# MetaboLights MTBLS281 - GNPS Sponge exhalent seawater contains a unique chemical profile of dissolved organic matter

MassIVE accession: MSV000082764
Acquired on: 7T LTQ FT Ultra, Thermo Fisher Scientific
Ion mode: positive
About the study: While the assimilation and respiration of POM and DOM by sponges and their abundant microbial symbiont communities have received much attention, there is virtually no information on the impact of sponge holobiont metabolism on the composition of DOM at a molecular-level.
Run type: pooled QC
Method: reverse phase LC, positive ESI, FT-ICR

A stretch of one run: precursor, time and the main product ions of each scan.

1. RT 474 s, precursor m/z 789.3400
(286.7831 42) | (407.1185 39) | (441.0354 57) | (619.4462 42) | (678.0481 53) | (693.8174 40) | (697.1665 40) | (707.3345 39) | (721.6329 45) | (727.3043 75) | (734.3516 65) | (736.2258 73) | (737.4229 51) | (741.2606 44) | (743.1193 49) | (745.3776 219) | (750.6714 67) | (753.1387 187) | (754.1366 98) | (761.1823 45) | (771.1331 999) | (772.1190 147)

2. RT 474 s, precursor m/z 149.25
(67.0000 22) | (73.0208 523) | (87.0566 57) | (92.9565 124) | (101.0062 148) | (103.9497 48) | (104.9772 93) | (107.0434 336) | (107.9452 363) | (116.9885 92) | (121.0212 999) | (131.0398 751) | (131.9788 118) | (133.8717 38)

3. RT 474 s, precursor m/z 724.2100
(544.1223 64) | (557.0649 50) | (577.2039 47) | (587.1418 56) | (595.6403 50) | (609.8418 57) | (630.0784 48) | (652.0213 48) | (662.1435 69) | (670.1404 81) | (678.1901 51) | (679.2339 76) | (680.1266 232) | (688.1967 263) | (692.4703 72) | (704.7889 57) | (705.3732 453) | (706.1765 999) | (707.0975 170) | (709.2028 50) | (715.0426 55) | (715.8740 61)

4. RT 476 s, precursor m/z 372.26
(311.2299 21) | (312.1272 21) | (326.1829 56) | (327.1790 999) | (328.1814 49) | (329.2696 31) | (336.1281 34) | (337.0510 43) | (344.1302 21) | (353.2359 46) | (354.0951 313) | (355.0987 131)

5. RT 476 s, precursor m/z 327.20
(132.9371 999) | (177.0579 369) | (195.1812 34) | (221.0474 221) | (239.0500 226) | (244.9044 35) | (247.0325 33) | (255.0752 42) | (263.0324 42) | (264.9976 88) | (266.9987 48) | (268.1599 34) | (281.1068 262) | (282.1095 32) | (283.1392 327) | (291.0311 143) | (295.0375 75) | (299.1162 42) | (308.2354 52) | (309.1047 979) | (310.1126 197) | (317.7902 28)

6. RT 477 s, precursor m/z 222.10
(87.8931 156) | (97.9571 53) | (101.9092 34) | (115.9553 140) | (129.9990 243) | (138.1119 40) | (144.0382 52) | (148.0088 613) | (152.0146 49) | (162.0589 87) | (166.0316 41) | (175.2087 39) | (176.1984 109) | (178.1809 65) | (179.9765 129) | (190.2301 38) | (194.0511 72) | (203.1122 227) | (204.0669 999) | (205.1363 68) | (207.1104 58) | (213.0134 32)

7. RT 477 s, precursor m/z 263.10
(116.0920 79) | (147.0715 57) | (163.1385 37) | (173.0405 42) | (188.2229 32) | (189.0285 46) | (199.1498 37) | (201.0535 38) | (202.0676 51) | (203.0924 103) | (204.2046 60) | (216.0760 105) | (217.0799 500) | (218.0812 71) | (219.1924 146) | (220.0578 33) | (220.9849 76) | (232.9565 66) | (235.0033 100) | (244.1087 304) | (245.0902 999) | (246.1009 135)

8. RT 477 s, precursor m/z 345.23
(198.0640 32) | (234.1464 73) | (248.0711 132) | (258.1685 29) | (260.1059 21) | (271.1621 21) | (272.1127 24) | (282.2269 29) | (283.2528 21) | (284.1667 36) | (285.1227 34) | (286.0649 28) | (299.1344 77) | (300.2119 110) | (301.1064 97) | (302.1431 47) | (309.1425 67) | (313.0970 25) | (317.1848 25) | (326.2177 76) | (327.1101 731) | (328.1892 999)

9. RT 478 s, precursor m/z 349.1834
(217.1024 54) | (232.1207 28) | (261.0475 28) | (269.0388 28) | (285.0300 38) | (286.1227 57) | (287.2483 53) | (288.1281 48) | (289.1931 44) | (290.1984 49) | (303.1752 124) | (304.1998 126) | (305.2208 111) | (306.1874 28) | (306.9887 29) | (313.1936 121) | (314.1394 33) | (317.1252 35) | (330.1953 187) | (331.1788 999) | (332.1273 266) | (339.9586 52)

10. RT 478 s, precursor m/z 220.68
(94.9152 111) | (123.0242 46) | (137.0337 466) | (138.1211 60) | (150.1840 51) | (160.9910 57) | (162.0850 95) | (174.0657 81) | (175.0017 165) | (176.0915 110) | (177.0514 115) | (178.1016 150) | (179.0932 60) | (188.0126 49) | (190.0992 88) | (191.1239 51) | (192.0579 167) | (193.0338 150) | (202.0586 693) | (203.0027 999) | (203.9967 135) | (205.0137 160)

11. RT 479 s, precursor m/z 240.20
(166.0891 999) | (194.0169 34) | (208.1285 35) | (211.9990 26) | (222.0572 199) | (223.0692 33)

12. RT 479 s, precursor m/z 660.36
(272.3220 31) | (515.2764 37) | (533.3041 30) | (559.7150 45) | (580.1545 72) | (596.1149 61) | (597.8104 58) | (598.4390 31) | (599.9224 60) | (607.2211 58) | (615.1353 94) | (616.0607 111) | (617.4828 54) | (620.3044 70) | (624.2203 113) | (625.0422 82) | (628.4960 35) | (638.4963 32) | (642.1713 999) | (643.1853 314) | (644.3756 41) | (650.8701 89)

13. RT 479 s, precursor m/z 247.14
(173.1340 23) | (187.0994 25) | (188.0149 26) | (201.0370 56) | (202.0932 40) | (203.1236 106) | (204.1400 48) | (205.0992 30) | (219.1113 51) | (228.2506 21) | (229.1189 999) | (230.2087 51) | (232.1492 281)

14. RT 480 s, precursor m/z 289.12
(228.1842 47) | (243.1628 37) | (244.1011 26) | (245.0998 85) | (253.0958 205) | (270.1640 80) | (271.0294 999) | (271.9919 34)

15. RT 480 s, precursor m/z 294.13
(162.0544 64) | (220.2749 22) | (231.1601 38) | (232.1558 52) | (233.0514 20) | (234.1133 110) | (235.1799 27) | (236.1033 28) | (247.1368 28) | (248.1173 99) | (249.1642 54) | (250.1346 270) | (258.0683 48) | (262.0121 31) | (265.1756 20) | (266.1438 49) | (275.1549 205) | (276.0616 999) | (277.0627 64)

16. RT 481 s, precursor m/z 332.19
(176.0516 30) | (214.0793 29) | (218.1602 28) | (230.2011 33) | (231.0835 32) | (242.1706 30) | (244.1411 35) | (258.1485 88) | (268.0145 48) | (270.1029 65) | (272.1755 107) | (274.1969 32) | (286.1029 264) | (287.1347 91) | (288.1138 113) | (289.1969 37) | (296.1026 112) | (297.0305 45) | (302.1092 40) | (304.0300 107) | (314.0853 999) | (315.0172 289)

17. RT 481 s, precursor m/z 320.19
(190.2222 37) | (202.1004 27) | (220.0615 47) | (221.1273 31) | (222.0104 26) | (246.1702 52) | (248.0563 38) | (256.1317 41) | (258.1832 61) | (260.0773 110) | (262.0947 28) | (274.2030 187) | (275.1591 36) | (276.0559 164) | (277.1513 39) | (278.1352 44) | (284.1442 117) | (288.0941 36) | (290.1928 27) | (292.2511 37) | (302.1046 999) | (303.2177 171)

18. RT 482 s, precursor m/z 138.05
(68.9457 21) | (71.8932 64) | (95.0898 132) | (95.9314 999) | (96.9573 182) | (109.9634 756) | (110.9695 91) | (119.9086 488) | (121.0488 109)

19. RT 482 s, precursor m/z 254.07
(87.9627 144) | (101.9748 184) | (130.0076 79) | (148.0488 71) | (161.9928 101) | (170.1637 44) | (179.9961 170) | (192.1394 47) | (193.1168 55) | (193.9843 64) | (197.0146 42) | (207.0583 55) | (208.0794 129) | (209.0859 124) | (210.0509 87) | (212.2081 49) | (218.1041 75) | (225.0815 39) | (226.0886 112) | (235.0993 380) | (236.0466 999) | (237.0185 193)

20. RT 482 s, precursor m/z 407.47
(302.2367 32) | (303.0912 31) | (319.1620 32) | (344.2270 45) | (345.1203 75) | (346.1714 64) | (346.9581 30) | (348.2027 82) | (349.2216 40) | (361.0694 160) | (362.2015 117) | (363.1163 137) | (364.2145 147) | (371.1508 114) | (372.0937 121) | (375.0654 33) | (376.2774 37) | (379.1242 46) | (380.1321 39) | (389.0891 999) | (390.1583 650) | (398.2235 60)

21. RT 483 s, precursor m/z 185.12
(114.0918 24) | (121.1228 34) | (122.9861 48) | (125.0704 28) | (125.9379 25) | (139.0411 136) | (140.9512 23) | (142.0673 22) | (142.9695 138) | (143.8257 23) | (152.9736 90) | (155.0044 60) | (157.0545 242) | (166.9478 999) | (167.9820 74)

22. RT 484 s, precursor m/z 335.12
(236.2587 54) | (247.2081 40) | (260.1476 37) | (261.1685 48) | (271.2276 44) | (272.0755 50) | (273.1242 94) | (274.0993 74) | (275.1590 94) | (276.9235 35) | (287.0494 37) | (288.1684 61) | (289.0733 116) | (290.1663 84) | (291.0822 113) | (292.0880 32) | (299.0626 103) | (303.1362 34) | (307.0959 56) | (316.2254 345) | (317.1166 999) | (318.1733 204)

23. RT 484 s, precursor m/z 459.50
(333.1795 32) | (369.1615 32) | (377.1823 42) | (380.1729 56) | (382.0721 30) | (395.0488 30) | (396.1588 47) | (397.1151 70) | (398.1200 60) | (399.2445 58) | (400.1373 33) | (413.2068 125) | (414.0615 111) | (415.2268 159) | (416.1162 87) | (423.1643 188) | (424.3014 105) | (427.2778 34) | (428.2656 39) | (441.1427 999) | (442.1895 720) | (443.1100 37)

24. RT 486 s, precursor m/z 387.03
(287.0002 50) | (299.2253 62) | (307.2846 65) | (313.2229 44) | (316.3914 44) | (323.1479 69) | (324.1949 98) | (325.2489 110) | (326.1909 53) | (327.0884 87) | (328.1589 68) | (340.1617 90) | (341.0909 645) | (342.2104 202) | (343.0891 154) | (350.1287 105) | (351.1597 165) | (355.1641 65) | (368.1864 750) | (369.0602 999) | (370.2197 134) | (378.0302 43)

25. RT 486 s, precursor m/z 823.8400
(357.9007 73) | (437.3024 115) | (469.3801 100) | (679.8922 86) | (720.2649 65) | (726.4091 91) | (743.2301 195) | (761.1462 111) | (762.1862 118) | (777.1052 137) | (778.2721 80) | (779.2649 180) | (780.1903 90) | (787.1273 401) | (788.2448 356) | (791.8098 131) | (793.1907 92) | (804.6938 220) | (805.1975 999) | (806.0684 303) | (806.6285 142) | (808.0612 78)

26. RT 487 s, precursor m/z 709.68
(605.1313 102) | (621.2930 63) | (626.9647 46) | (629.2260 48) | (630.3245 72) | (634.1368 57) | (636.9995 47) | (647.3394 48) | (655.1741 51) | (659.2794 79) | (664.3083 65) | (665.2193 106) | (666.2906 147) | (673.2100 108) | (674.3148 101) | (678.2996 85) | (678.8699 54) | (682.4025 67) | (690.4863 50) | (691.2374 999) | (692.2005 507) | (700.1987 63)

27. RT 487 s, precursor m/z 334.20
(198.1326 39) | (200.0659 30) | (205.0951 38) | (218.0143 28) | (236.1796 66) | (244.0961 36) | (248.2814 41) | (260.1125 107) | (270.1157 32) | (272.1290 122) | (274.1544 162) | (288.1556 142) | (289.1500 35) | (290.1666 174) | (292.0425 28) | (298.1767 91) | (302.1498 64) | (304.2280 34) | (306.2381 63) | (316.1380 999) | (317.0988 224) | (334.2004 884)

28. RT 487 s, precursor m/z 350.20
(121.9652 36) | (250.2186 22) | (260.0376 23) | (276.2411 27) | (277.2054 28) | (286.1833 37) | (287.0511 26) | (288.1921 60) | (290.1819 50) | (291.1417 23) | (304.1446 247) | (305.1616 60) | (306.1631 139) | (314.1624 75) | (315.0162 39) | (318.2094 40) | (320.2440 22) | (322.1542 37) | (331.1870 73) | (332.1138 999) | (333.1264 182) | (340.8758 34)

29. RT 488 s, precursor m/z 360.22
(174.0561 32) | (216.0759 34) | (232.0506 37) | (262.1710 153) | (298.1840 70) | (299.2101 46) | (300.1768 54) | (301.2904 40) | (302.1917 33) | (314.1101 113) | (315.1488 49) | (316.1958 182) | (317.2234 72) | (324.0717 63) | (324.9977 37) | (328.1352 47) | (330.2364 32) | (332.2268 47) | (341.2511 122) | (342.1258 999) | (343.0899 295) | (360.2251 440)

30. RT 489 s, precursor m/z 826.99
(356.1087 57) | (403.7856 76) | (450.8488 80) | (469.2683 69) | (650.3645 67) | (710.2217 69) | (760.7213 74) | (765.1548 102) | (771.3622 51) | (781.4956 53) | (782.1567 171) | (782.6910 79) | (783.2645 62) | (787.1514 56) | (789.9822 75) | (791.0710 145) | (794.3948 73) | (797.4335 56) | (808.2934 999) | (809.2328 553) | (810.1027 136) | (811.9471 98)
